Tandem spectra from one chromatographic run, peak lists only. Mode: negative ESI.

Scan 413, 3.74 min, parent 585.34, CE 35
[539.82 0.05], [537.97 0.03], [526.98 0.02], [516.84 0.05], [421.30 0.06], [410.14 0.04], [409.11 0.27], [368.25 0.20], [367.18 1.00], [350.33 0.02], [349.21 0.07], [235.14 0.11], [216.99 0.02], [215.19 0.02]

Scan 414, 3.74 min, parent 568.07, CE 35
[524.39 0.01], [522.73 0.02], [521.81 0.04], [520.73 0.03], [509.03 0.02], [500.75 0.05], [499.96 0.02], [498.76 0.05], [432.45 0.02], [348.99 0.02], [347.89 1.00], [303.95 0.14], [219.02 0.02], [207.10 0.14]

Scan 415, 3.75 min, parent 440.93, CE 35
[421.77 0.03], [396.73 0.07], [395.70 0.05], [394.76 0.06], [372.80 0.23], [371.66 0.07], [370.75 0.06], [288.84 0.07], [286.77 0.12], [220.93 0.81], [219.89 0.18], [218.83 1.00], [163.01 0.10], [160.97 0.12]

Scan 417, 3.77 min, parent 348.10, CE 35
[320.88 0.01], [305.01 0.04], [303.98 1.00], [290.85 0.44], [280.89 0.02], [278.78 0.07], [208.09 0.04], [206.98 0.96]

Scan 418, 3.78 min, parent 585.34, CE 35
[539.79 0.05], [538.71 0.04], [537.88 0.03], [516.71 0.05], [421.90 0.02], [421.09 0.04], [410.15 0.06], [409.13 0.23], [368.23 0.21], [367.13 1.00], [362.72 0.02], [349.23 0.03], [235.15 0.04], [217.06 0.02]

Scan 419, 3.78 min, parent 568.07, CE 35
[548.66 0.03], [522.80 0.03], [521.75 0.04], [520.75 0.08], [510.80 0.03], [509.86 0.02], [508.91 0.02], [500.69 0.07], [499.89 0.03], [498.77 0.03], [347.87 1.00], [304.03 0.20], [218.97 0.04], [206.98 0.20]

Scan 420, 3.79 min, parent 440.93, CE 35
[394.83 0.11], [393.68 0.04], [373.83 0.06], [372.84 0.21], [372.14 0.08], [304.87 0.06], [288.82 0.11], [286.92 0.14], [221.85 0.08], [220.97 0.89], [220.06 0.21], [218.90 1.00], [162.88 0.07], [160.93 0.10]

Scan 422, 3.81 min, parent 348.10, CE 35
[321.03 0.01], [305.01 0.04], [304.02 1.00], [290.90 0.35], [280.94 0.02], [278.82 0.07], [208.09 0.02], [206.97 0.87]

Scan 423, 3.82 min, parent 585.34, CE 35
[539.79 0.02], [539.03 0.05], [537.94 0.03], [528.83 0.02], [516.76 0.03], [421.27 0.05], [410.19 0.05], [409.11 0.22], [368.22 0.17], [367.09 1.00], [349.20 0.05], [236.13 0.01], [235.15 0.06], [217.00 0.02]

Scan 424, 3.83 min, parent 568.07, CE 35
[524.67 0.02], [522.92 0.03], [522.27 0.03], [521.66 0.03], [520.74 0.04], [510.85 0.03], [508.86 0.03], [500.58 0.06], [431.14 0.02], [348.82 0.04], [347.79 1.00], [304.06 0.16], [218.90 0.05], [206.99 0.21]

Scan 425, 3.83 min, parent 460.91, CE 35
[417.78 0.02], [416.61 0.02], [415.77 0.08], [414.79 0.06], [413.74 0.07], [403.96 0.18], [402.83 1.00], [392.84 0.06], [370.07 0.05], [348.89 0.02], [304.09 0.04], [218.93 0.06], [206.96 0.08], [161.04 0.04]

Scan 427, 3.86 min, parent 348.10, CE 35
[320.78 0.01], [304.96 0.05], [303.96 0.94], [290.83 0.43], [280.81 0.02], [278.94 0.07], [207.97 0.02], [206.92 1.00]

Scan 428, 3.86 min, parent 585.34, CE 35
[539.92 0.02], [539.04 0.03], [516.68 0.05], [515.67 0.02], [422.32 0.02], [421.11 0.04], [410.21 0.04], [409.13 0.19], [368.20 0.21], [367.16 1.00], [350.06 0.02], [349.13 0.06], [235.14 0.09], [216.97 0.01]

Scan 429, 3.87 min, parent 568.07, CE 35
[524.08 0.02], [522.75 0.09], [521.68 0.04], [510.90 0.02], [508.78 0.03], [500.81 0.09], [498.74 0.03], [432.62 0.05], [348.99 0.04], [347.84 1.00], [323.01 0.02], [304.99 0.04], [304.18 0.17], [207.06 0.20]

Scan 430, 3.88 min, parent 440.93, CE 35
[396.68 0.05], [393.93 0.05], [373.99 0.06], [372.82 0.20], [372.05 0.09], [304.75 0.06], [288.97 0.05], [286.86 0.07], [221.96 0.04], [220.88 0.83], [219.87 0.20], [218.88 1.00], [162.80 0.08], [160.96 0.08]

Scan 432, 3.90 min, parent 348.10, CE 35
[320.97 0.02], [305.06 0.05], [304.02 1.00], [290.86 0.38], [280.96 0.02], [278.93 0.06], [208.11 0.03], [207.00 0.97]

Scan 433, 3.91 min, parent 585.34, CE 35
[539.77 0.04], [538.99 0.03], [538.03 0.04], [516.77 0.04], [515.72 0.02], [421.25 0.03], [410.20 0.04], [409.19 0.26], [368.22 0.21], [367.12 1.00], [349.12 0.05], [235.18 0.11], [217.11 0.03], [214.93 0.01]

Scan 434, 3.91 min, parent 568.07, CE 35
[549.98 0.02], [549.05 0.02], [522.79 0.03], [521.73 0.07], [520.73 0.05], [510.83 0.02], [500.86 0.08], [500.02 0.05], [498.57 0.05], [432.87 0.02], [347.88 1.00], [304.15 0.21], [218.82 0.05], [206.96 0.16]

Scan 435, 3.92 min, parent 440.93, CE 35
[420.97 0.05], [396.83 0.04], [394.73 0.06], [393.75 0.04], [372.79 0.24], [371.73 0.05], [370.80 0.05], [288.85 0.06], [286.87 0.12], [220.90 0.89], [219.81 0.13], [218.87 1.00], [162.88 0.09], [161.00 0.17]

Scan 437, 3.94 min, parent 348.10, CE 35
[320.96 0.02], [305.11 0.06], [304.03 0.99], [302.84 0.01], [290.88 0.46], [281.03 0.02], [278.86 0.06], [208.14 0.03], [207.10 1.00]

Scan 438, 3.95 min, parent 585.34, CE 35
[566.79 0.02], [539.82 0.03], [538.73 0.05], [517.91 0.02], [516.37 0.05], [421.12 0.04], [410.25 0.05], [409.25 0.24], [368.14 0.21], [367.10 1.00], [364.66 0.03], [349.17 0.05], [235.12 0.08], [217.16 0.05]

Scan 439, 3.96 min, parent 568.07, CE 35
[549.54 0.03], [522.45 0.05], [521.62 0.04], [511.05 0.02], [500.75 0.11], [498.97 0.03], [498.33 0.03], [433.00 0.03], [348.96 0.03], [347.94 1.00], [324.98 0.03], [304.08 0.18], [218.91 0.03], [206.96 0.17]

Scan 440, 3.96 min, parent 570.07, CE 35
[524.63 0.11], [523.77 0.09], [522.80 0.05], [502.72 0.11], [501.88 0.08], [500.79 0.10], [416.57 0.04], [349.77 0.10], [348.90 0.41], [347.84 1.00], [305.07 0.05], [303.99 0.11], [208.04 0.04], [206.95 0.21]

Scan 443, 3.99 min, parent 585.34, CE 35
[539.59 0.02], [537.83 0.01], [516.82 0.05], [422.27 0.02], [421.33 0.03], [410.17 0.05], [409.12 0.25], [368.20 0.18], [367.11 1.00], [350.20 0.01], [349.11 0.05], [235.16 0.07], [217.02 0.02], [215.16 0.02]

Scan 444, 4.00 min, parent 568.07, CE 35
[549.65 0.02], [522.69 0.03], [520.91 0.05], [508.78 0.06], [500.66 0.05], [499.80 0.04], [498.75 0.05], [430.48 0.03], [347.82 1.00], [324.81 0.02], [323.00 0.02], [304.04 0.17], [218.91 0.05], [207.05 0.20]

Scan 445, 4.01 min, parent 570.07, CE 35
[523.81 0.15], [522.75 0.06], [510.85 0.06], [502.91 0.19], [501.69 0.04], [500.71 0.10], [349.84 0.06], [348.91 0.34], [347.82 1.00], [305.15 0.04], [304.02 0.15], [220.84 0.05], [207.96 0.06], [206.94 0.24]

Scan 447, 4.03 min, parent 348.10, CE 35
[321.01 0.01], [305.10 0.05], [304.05 1.00], [290.85 0.38], [281.04 0.02], [278.88 0.06], [208.03 0.02], [206.98 0.97]

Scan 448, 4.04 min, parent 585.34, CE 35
[539.74 0.04], [538.89 0.03], [537.85 0.02], [526.18 0.02], [516.77 0.03], [447.82 0.02], [421.20 0.05], [410.39 0.04], [409.17 0.20], [368.24 0.17], [367.24 1.00], [349.24 0.05], [235.14 0.09], [216.98 0.03]

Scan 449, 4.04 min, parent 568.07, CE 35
[522.21 0.09], [520.65 0.03], [510.73 0.04], [508.99 0.04], [500.92 0.09], [499.98 0.03], [498.86 0.04], [432.69 0.04], [348.94 0.04], [347.93 1.00], [324.77 0.02], [303.98 0.18], [218.90 0.04], [207.02 0.23]

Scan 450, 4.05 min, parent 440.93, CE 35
[396.92 0.06], [394.26 0.07], [373.70 0.04], [372.87 0.21], [372.19 0.15], [304.95 0.05], [303.78 0.03], [288.78 0.03], [286.88 0.08], [220.88 0.82], [220.00 0.19], [218.96 1.00], [162.94 0.07], [160.97 0.08]

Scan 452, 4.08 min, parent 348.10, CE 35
[305.04 0.04], [304.01 0.95], [290.81 0.41], [280.98 0.02], [278.82 0.07], [208.13 0.03], [206.95 1.00]

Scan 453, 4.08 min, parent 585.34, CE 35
[540.70 0.02], [539.74 0.04], [538.73 0.03], [537.70 0.02], [516.84 0.04], [515.82 0.03], [421.05 0.06], [410.27 0.04], [409.15 0.24], [368.26 0.18], [367.08 1.00], [349.14 0.04], [235.14 0.08], [215.14 0.03]

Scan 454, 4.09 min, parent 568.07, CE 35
[522.77 0.04], [521.60 0.06], [520.63 0.06], [509.98 0.03], [509.01 0.02], [500.84 0.14], [499.50 0.03], [498.38 0.02], [348.64 0.03], [347.82 1.00], [324.85 0.01], [304.12 0.18], [218.90 0.07], [207.02 0.21]

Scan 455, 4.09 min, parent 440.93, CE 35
[396.69 0.05], [395.94 0.05], [394.86 0.09], [372.88 0.33], [370.75 0.04], [304.84 0.05], [289.03 0.05], [288.24 0.04], [286.89 0.06], [220.97 0.82], [220.14 0.22], [218.94 1.00], [163.03 0.08], [160.95 0.15]

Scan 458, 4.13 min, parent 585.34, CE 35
[539.67 0.04], [538.51 0.03], [537.69 0.04], [526.82 0.02], [517.90 0.04], [516.85 0.02], [422.15 0.02], [421.08 0.03], [410.09 0.04], [409.13 0.28], [368.11 0.15], [367.15 1.00], [349.14 0.05], [235.13 0.07]

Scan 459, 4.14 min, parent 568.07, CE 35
[522.65 0.04], [521.64 0.04], [520.75 0.04], [510.90 0.02], [500.78 0.06], [498.81 0.05], [432.70 0.03], [348.80 0.05], [347.80 1.00], [324.80 0.03], [322.73 0.02], [304.05 0.18], [218.90 0.03], [207.14 0.17]

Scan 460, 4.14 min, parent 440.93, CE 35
[396.72 0.08], [395.90 0.06], [394.98 0.07], [373.76 0.09], [372.79 0.33], [371.76 0.07], [304.84 0.06], [288.77 0.06], [286.88 0.13], [220.84 0.97], [219.99 0.28], [218.86 1.00], [162.88 0.10], [160.99 0.14]

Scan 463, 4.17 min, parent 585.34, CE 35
[539.75 0.04], [538.85 0.02], [537.88 0.02], [516.79 0.03], [422.24 0.01], [421.25 0.05], [410.27 0.05], [409.20 0.21], [368.25 0.17], [367.17 1.00], [350.54 0.01], [349.30 0.05], [235.15 0.07], [215.14 0.03]

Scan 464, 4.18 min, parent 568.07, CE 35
[548.95 0.02], [521.87 0.03], [520.69 0.04], [510.91 0.04], [508.74 0.03], [500.74 0.11], [498.78 0.06], [432.78 0.02], [348.94 0.05], [347.89 1.00], [325.00 0.03], [304.14 0.18], [218.82 0.03], [207.03 0.17]

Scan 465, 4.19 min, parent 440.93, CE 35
[421.10 0.03], [396.79 0.08], [394.69 0.08], [372.75 0.20], [371.48 0.09], [347.90 0.02], [288.99 0.05], [286.78 0.14], [221.90 0.03], [220.83 0.94], [219.89 0.10], [218.90 1.00], [163.08 0.04], [161.07 0.09]

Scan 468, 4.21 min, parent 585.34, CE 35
[540.55 0.03], [539.78 0.06], [537.73 0.04], [516.74 0.04], [516.07 0.02], [421.12 0.06], [410.10 0.05], [409.13 0.21], [368.21 0.19], [367.17 1.00], [350.23 0.02], [349.21 0.06], [235.07 0.08], [217.07 0.02]

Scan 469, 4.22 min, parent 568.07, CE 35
[522.84 0.03], [521.62 0.07], [520.74 0.05], [510.83 0.03], [508.80 0.04], [500.85 0.05], [498.75 0.05], [348.80 0.04], [347.82 1.00], [324.87 0.03], [322.79 0.02], [304.06 0.22], [219.02 0.04], [207.02 0.24]

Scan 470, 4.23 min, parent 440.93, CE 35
[396.79 0.07], [395.84 0.06], [394.69 0.07], [372.84 0.25], [371.89 0.04], [304.88 0.06], [288.65 0.04], [286.78 0.16], [221.80 0.07], [220.87 0.77], [219.80 0.14], [218.82 1.00], [163.05 0.08], [160.95 0.11]

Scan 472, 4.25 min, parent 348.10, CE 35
[305.03 0.07], [303.98 0.97], [291.78 0.01], [290.82 0.44], [280.87 0.04], [278.88 0.04], [208.01 0.05], [206.95 1.00]

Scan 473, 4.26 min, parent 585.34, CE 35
[539.62 0.05], [538.62 0.02], [537.70 0.02], [516.71 0.03], [460.83 0.02], [421.23 0.05], [410.14 0.05], [409.15 0.21], [368.22 0.17], [367.12 1.00], [348.96 0.05], [235.10 0.08], [217.16 0.02], [215.05 0.02]

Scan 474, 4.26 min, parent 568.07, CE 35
[549.51 0.02], [522.91 0.03], [521.88 0.10], [520.64 0.04], [510.85 0.03], [508.98 0.02], [500.47 0.10], [498.83 0.04], [460.57 0.02], [349.00 0.08], [347.81 1.00], [322.87 0.03], [304.13 0.16], [207.09 0.24]

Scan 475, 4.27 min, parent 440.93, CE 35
[396.76 0.11], [395.78 0.04], [373.88 0.07], [372.95 0.17], [372.31 0.11], [304.93 0.04], [289.03 0.04], [286.86 0.13], [221.96 0.08], [220.92 0.86], [220.03 0.16], [218.88 1.00], [162.87 0.12], [160.92 0.10]

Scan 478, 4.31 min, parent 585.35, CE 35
[539.74 0.03], [538.76 0.04], [537.96 0.04], [518.44 0.04], [516.40 0.04], [448.12 0.02], [421.10 0.03], [410.16 0.03], [409.17 0.22], [368.23 0.20], [367.08 1.00], [349.27 0.05], [235.10 0.06], [217.20 0.02]

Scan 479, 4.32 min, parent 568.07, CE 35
[522.55 0.06], [521.83 0.04], [520.77 0.04], [510.66 0.03], [508.88 0.03], [500.79 0.12], [500.06 0.03], [498.98 0.03], [348.74 0.06], [347.77 1.00], [322.89 0.02], [304.13 0.16], [218.98 0.05], [207.00 0.17]

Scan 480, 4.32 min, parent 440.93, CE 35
[421.30 0.04], [396.73 0.08], [395.77 0.08], [373.77 0.04], [372.74 0.23], [371.71 0.04], [356.76 0.04], [288.82 0.06], [286.82 0.13], [220.91 0.80], [220.10 0.21], [218.94 1.00], [162.90 0.12], [160.86 0.15]

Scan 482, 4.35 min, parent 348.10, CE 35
[320.77 0.02], [305.05 0.04], [304.02 1.00], [290.88 0.43], [280.95 0.02], [278.73 0.05], [208.12 0.03], [206.99 0.99]

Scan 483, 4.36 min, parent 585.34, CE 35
[539.59 0.04], [538.59 0.03], [526.98 0.03], [518.68 0.02], [516.79 0.04], [515.60 0.02], [410.04 0.03], [409.09 0.20], [368.18 0.17], [367.08 1.00], [349.22 0.07], [235.08 0.11], [217.20 0.04], [215.23 0.02]

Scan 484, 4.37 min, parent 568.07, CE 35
[549.00 0.02], [522.78 0.02], [522.05 0.02], [510.84 0.03], [508.89 0.03], [500.73 0.09], [498.79 0.03], [348.84 0.03], [347.81 1.00], [324.88 0.02], [322.76 0.02], [304.04 0.13], [218.82 0.03], [207.08 0.13]

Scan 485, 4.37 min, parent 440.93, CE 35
[395.66 0.03], [394.56 0.11], [393.28 0.03], [373.85 0.07], [372.92 0.25], [371.97 0.06], [288.84 0.10], [288.23 0.03], [286.93 0.11], [220.85 0.76], [219.91 0.17], [218.83 1.00], [162.96 0.07], [161.04 0.14]

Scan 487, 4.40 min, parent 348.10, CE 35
[320.79 0.01], [305.10 0.07], [304.12 1.00], [303.08 0.01], [291.80 0.01], [290.86 0.39], [280.86 0.02], [278.87 0.07], [208.04 0.04], [207.00 0.91]

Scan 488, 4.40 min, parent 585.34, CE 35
[540.60 0.04], [538.93 0.04], [537.91 0.03], [518.15 0.02], [516.85 0.08], [515.69 0.03], [421.20 0.06], [410.33 0.05], [409.15 0.20], [368.17 0.19], [367.16 1.00], [349.12 0.03], [236.29 0.03], [235.15 0.10]

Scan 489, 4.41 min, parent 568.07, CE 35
[522.75 0.02], [521.71 0.07], [520.76 0.04], [520.05 0.02], [510.81 0.02], [508.73 0.03], [500.81 0.07], [499.95 0.03], [499.10 0.03], [348.78 0.04], [347.83 1.00], [304.07 0.13], [218.85 0.04], [207.09 0.17]

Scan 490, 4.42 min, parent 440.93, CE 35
[396.08 0.04], [394.84 0.06], [393.62 0.07], [381.02 0.02], [373.77 0.03], [372.73 0.20], [371.75 0.05], [288.73 0.08], [286.70 0.12], [220.92 0.86], [219.91 0.12], [218.92 1.00], [163.03 0.06], [161.02 0.10]

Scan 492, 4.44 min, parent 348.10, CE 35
[320.97 0.01], [305.00 0.06], [304.01 0.99], [292.00 0.01], [290.89 0.45], [280.88 0.02], [278.89 0.07], [208.05 0.03], [207.00 1.00]

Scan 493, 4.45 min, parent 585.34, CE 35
[539.93 0.02], [539.29 0.05], [537.72 0.02], [517.79 0.02], [516.87 0.03], [515.30 0.02], [421.05 0.05], [410.12 0.04], [409.13 0.24], [368.17 0.22], [367.17 1.00], [350.53 0.02], [349.10 0.04], [235.12 0.05]

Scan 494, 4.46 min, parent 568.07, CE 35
[522.50 0.03], [521.67 0.08], [510.88 0.03], [508.63 0.03], [500.86 0.09], [499.80 0.04], [498.74 0.05], [484.85 0.04], [432.87 0.05], [347.84 1.00], [324.82 0.04], [322.83 0.03], [304.09 0.22], [207.04 0.22]

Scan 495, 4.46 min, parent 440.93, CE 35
[396.12 0.06], [394.83 0.06], [372.80 0.21], [372.14 0.10], [370.95 0.05], [304.87 0.04], [289.00 0.05], [286.89 0.12], [221.81 0.08], [220.87 0.87], [219.93 0.19], [218.88 1.00], [162.91 0.09], [160.88 0.11]

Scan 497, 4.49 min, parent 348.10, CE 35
[320.77 0.01], [304.95 0.04], [304.01 0.98], [290.85 0.37], [281.00 0.02], [278.89 0.06], [208.04 0.02], [207.02 1.00]

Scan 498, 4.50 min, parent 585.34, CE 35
[539.85 0.08], [538.78 0.05], [537.97 0.03], [516.80 0.02], [515.55 0.04], [421.14 0.07], [410.22 0.06], [409.14 0.24], [368.20 0.23], [367.13 1.00], [349.11 0.04], [235.13 0.08], [216.98 0.03], [215.30 0.03]

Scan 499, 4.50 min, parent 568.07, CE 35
[521.91 0.08], [520.62 0.04], [510.90 0.04], [508.90 0.03], [500.79 0.08], [499.97 0.04], [498.82 0.03], [432.52 0.02], [348.83 0.05], [347.79 1.00], [322.92 0.03], [304.09 0.17], [218.89 0.03], [206.97 0.21]

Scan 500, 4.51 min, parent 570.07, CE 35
[524.74 0.07], [523.81 0.12], [523.05 0.10], [502.73 0.09], [501.98 0.07], [500.44 0.09], [416.84 0.04], [349.91 0.07], [348.80 0.30], [347.81 1.00], [305.16 0.05], [304.14 0.15], [220.84 0.05], [207.02 0.25]

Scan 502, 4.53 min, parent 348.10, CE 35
[320.86 0.02], [305.08 0.06], [304.02 1.00], [290.85 0.41], [280.86 0.02], [278.97 0.07], [207.99 0.04], [206.96 0.99]

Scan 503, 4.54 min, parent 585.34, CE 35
[539.85 0.04], [538.79 0.04], [537.80 0.02], [518.58 0.02], [517.86 0.02], [516.74 0.05], [421.23 0.06], [410.16 0.03], [409.14 0.18], [368.22 0.17], [367.12 1.00], [349.02 0.04], [235.19 0.07], [214.92 0.02]

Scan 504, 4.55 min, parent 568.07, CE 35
[532.41 0.02], [522.82 0.03], [521.96 0.04], [520.86 0.05], [510.90 0.03], [500.73 0.09], [499.75 0.04], [498.94 0.03], [432.62 0.03], [347.78 1.00], [344.17 0.03], [324.76 0.03], [304.17 0.20], [207.08 0.16]

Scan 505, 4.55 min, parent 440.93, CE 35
[396.81 0.04], [395.89 0.05], [394.86 0.10], [394.26 0.07], [373.93 0.06], [372.84 0.24], [371.97 0.08], [288.91 0.07], [286.80 0.17], [220.94 0.66], [219.99 0.18], [218.80 1.00], [162.83 0.09], [160.95 0.10]

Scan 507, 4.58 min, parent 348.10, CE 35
[320.90 0.02], [305.01 0.03], [304.04 1.00], [302.90 0.01], [290.89 0.45], [280.91 0.03], [278.89 0.06], [208.15 0.03], [207.00 0.98]

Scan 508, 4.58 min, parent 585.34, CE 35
[540.65 0.02], [539.61 0.06], [538.89 0.04], [537.95 0.03], [516.66 0.08], [515.70 0.03], [421.17 0.03], [409.21 0.23], [368.23 0.16], [367.13 1.00], [366.00 0.02], [349.22 0.05], [234.98 0.11], [217.00 0.02]

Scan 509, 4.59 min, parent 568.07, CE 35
[548.43 0.04], [522.72 0.07], [521.82 0.08], [520.83 0.06], [508.90 0.03], [500.74 0.10], [499.87 0.06], [498.95 0.16], [497.76 0.03], [432.79 0.03], [348.89 0.05], [347.83 1.00], [304.06 0.15], [207.06 0.12]

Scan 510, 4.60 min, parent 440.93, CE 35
[396.70 0.15], [394.40 0.14], [380.99 0.07], [372.77 0.32], [371.74 0.07], [370.76 0.06], [324.90 0.07], [288.99 0.06], [286.91 0.10], [220.83 0.79], [219.78 0.08], [218.89 1.00], [163.03 0.08], [160.90 0.08]

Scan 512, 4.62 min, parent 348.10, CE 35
[328.68 0.02], [320.85 0.02], [305.05 0.05], [304.05 1.00], [302.93 0.01], [301.90 0.01], [300.87 0.02], [290.86 0.29], [280.92 0.04], [279.96 0.01], [278.90 0.08], [208.00 0.04], [207.00 0.94]

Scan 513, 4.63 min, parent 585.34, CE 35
[539.78 0.14], [538.79 0.26], [537.79 0.12], [517.74 0.16], [516.65 0.32], [515.47 0.10], [449.86 0.19], [448.75 0.50], [447.83 0.20], [409.08 0.23], [402.82 0.18], [368.24 0.20], [367.10 1.00], [235.16 0.13]

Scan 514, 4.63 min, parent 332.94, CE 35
[304.89 0.02], [288.82 0.03], [286.88 0.02], [275.88 0.21], [274.90 1.00], [264.95 0.03], [263.95 0.02], [218.88 0.04], [142.97 0.03]

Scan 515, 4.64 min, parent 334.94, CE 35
[306.97 0.02], [290.80 0.05], [289.83 0.01], [288.90 0.02], [277.89 0.17], [276.89 1.00], [276.05 0.36], [274.91 0.04], [220.93 0.03], [218.99 0.02], [143.87 0.01], [142.96 0.03]

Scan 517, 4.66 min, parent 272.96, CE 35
[244.99 0.01], [229.92 0.08], [228.77 0.24], [216.86 0.01], [198.94 0.02], [159.93 0.13], [158.85 1.00], [115.00 0.04]

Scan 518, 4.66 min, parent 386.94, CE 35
[340.82 0.01], [273.89 0.26], [272.86 1.00], [271.02 0.02]

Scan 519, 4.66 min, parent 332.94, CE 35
[304.96 0.02], [288.87 0.03], [286.91 0.01], [275.92 0.23], [274.86 1.00], [264.92 0.02], [263.86 0.02], [218.89 0.04], [142.96 0.03]

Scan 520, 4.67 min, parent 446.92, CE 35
[401.91 0.01], [400.79 0.02], [398.86 0.01], [389.87 0.04], [388.79 0.13], [357.00 0.02], [334.91 0.03], [333.83 0.21], [332.86 1.00], [274.90 0.02], [264.93 0.02], [263.92 0.01], [262.89 0.01], [240.95 0.02]

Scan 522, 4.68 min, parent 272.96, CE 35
[229.94 0.07], [228.84 0.21], [228.24 0.01], [198.92 0.02], [159.84 0.13], [158.84 1.00], [114.88 0.06]

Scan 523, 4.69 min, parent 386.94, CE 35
[273.95 0.26], [272.84 1.00], [270.99 0.01]

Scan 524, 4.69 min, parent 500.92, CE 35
[480.87 0.01], [454.97 0.02], [387.82 0.38], [386.71 1.00], [384.79 0.05], [273.92 0.10], [272.91 0.44], [158.97 0.03]

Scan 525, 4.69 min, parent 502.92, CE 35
[389.74 0.14], [388.77 0.50], [387.74 0.51], [386.76 1.00], [275.95 0.02], [274.93 0.14], [273.91 0.17], [272.91 0.45], [159.00 0.03]

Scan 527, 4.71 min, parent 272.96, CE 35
[229.85 0.06], [228.81 0.21], [216.89 0.01], [198.84 0.02], [159.92 0.12], [158.89 1.00], [114.92 0.04]

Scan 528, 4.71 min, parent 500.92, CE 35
[455.02 0.01], [387.81 0.41], [386.75 1.00], [384.98 0.04], [273.89 0.10], [272.83 0.43], [158.88 0.02]

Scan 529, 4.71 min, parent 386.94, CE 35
[273.84 0.28], [272.86 1.00]

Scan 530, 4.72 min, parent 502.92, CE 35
[389.86 0.13], [388.79 0.49], [387.76 0.51], [386.79 1.00], [275.94 0.02], [274.94 0.15], [273.94 0.17], [272.91 0.48], [159.05 0.03]

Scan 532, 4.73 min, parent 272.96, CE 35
[229.86 0.06], [228.82 0.22], [216.91 0.01], [198.96 0.01], [159.92 0.13], [158.93 1.00], [114.95 0.05]

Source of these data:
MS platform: Thermo Scientific LTQ FT
